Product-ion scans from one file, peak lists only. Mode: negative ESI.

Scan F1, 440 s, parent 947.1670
325.1820=100; 78.9576=73; 301.0107=47; 152.9946=46; 96.9589=39
223.0259=30; 326.1855=27; 241.0116=26; 116.9270=25; 80.9640=25
283.2622=24; 311.1673=24; 91.0209=23; 293.1779=21

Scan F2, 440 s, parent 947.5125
78.9577=100; 325.1824=90; 152.9946=51; 311.1673=38; 241.0116=36
96.9589=35; 301.0331=32; 223.0295=30; 283.2622=27; 293.1779=27
116.9270=25; 91.0209=24; 96.9681=21; 281.2464=21

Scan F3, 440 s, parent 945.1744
325.1821=100; 78.9577=82; 301.0163=35; 152.9946=31; 223.0259=29
311.1673=28; 326.1855=24; 96.9589=21; 91.0209=20; 96.9681=14
225.0056=13; 281.2464=13; 165.0387=12; 80.9640=12

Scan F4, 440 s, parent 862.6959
325.1823=100; 326.1856=8; 183.0116=6; 379.3177=4

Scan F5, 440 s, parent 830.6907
293.1779=100; 96.9589=38; 78.9578=9; 294.1819=7; 325.1836=6
152.9952=5

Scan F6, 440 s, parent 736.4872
78.9577=100; 168.0427=23; 61.9871=19; 325.1814=16; 96.9681=9
255.2326=9; 253.2177=6; 303.2318=5; 152.9946=5; 96.9589=5
685.5303=4; 686.5333=4; 301.0275=4; 59.0127=4

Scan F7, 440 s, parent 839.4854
78.9579=100; 325.1830=21; 311.1677=18; 96.9684=18; 152.9952=17
301.2182=15; 226.9970=14; 61.9871=11; 96.9589=10; 223.0259=9
59.0127=7; 301.0051=7; 312.1655=5; 255.2322=5

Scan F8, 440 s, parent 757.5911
325.1823=100; 379.3174=86; 380.3194=25; 78.9577=14; 326.1847=14
96.9678=8; 183.0121=8; 96.9589=8; 152.9946=5; 300.9995=4
311.1673=4; 80.9640=3; 279.2319=3

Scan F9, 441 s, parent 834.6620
297.1522=100; 283.2628=58; 78.9578=46; 152.9947=44; 311.1678=31
325.1827=21; 255.2321=15; 183.0119=12; 281.2472=12; 96.9588=10
298.1561=10; 241.0116=9; 279.2319=8; 297.2397=8

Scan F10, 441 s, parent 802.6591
265.1460=100; 96.9587=44; 78.9576=31; 325.1808=24; 152.9942=14
281.2464=10; 223.0295=9; 301.0219=9; 96.9681=8; 266.1507=7
311.1673=6; 326.1855=6; 265.1791=6; 59.0127=5

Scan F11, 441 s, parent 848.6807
311.1672=100; 325.1826=20; 312.1717=9; 183.0117=7; 78.9579=4
326.1859=3

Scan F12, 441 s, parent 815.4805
78.9576=100; 325.1812=90; 293.1788=61; 152.9943=61; 277.2179=61
279.2319=48; 96.9589=46; 303.2318=35; 255.2322=34; 59.0127=32
311.1673=29; 281.2464=29; 114.9331=28; 283.2674=28

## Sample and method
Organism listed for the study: Rattus norvegicus
Mass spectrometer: Thermo Q Exactive HF-X Orbitrap
Method: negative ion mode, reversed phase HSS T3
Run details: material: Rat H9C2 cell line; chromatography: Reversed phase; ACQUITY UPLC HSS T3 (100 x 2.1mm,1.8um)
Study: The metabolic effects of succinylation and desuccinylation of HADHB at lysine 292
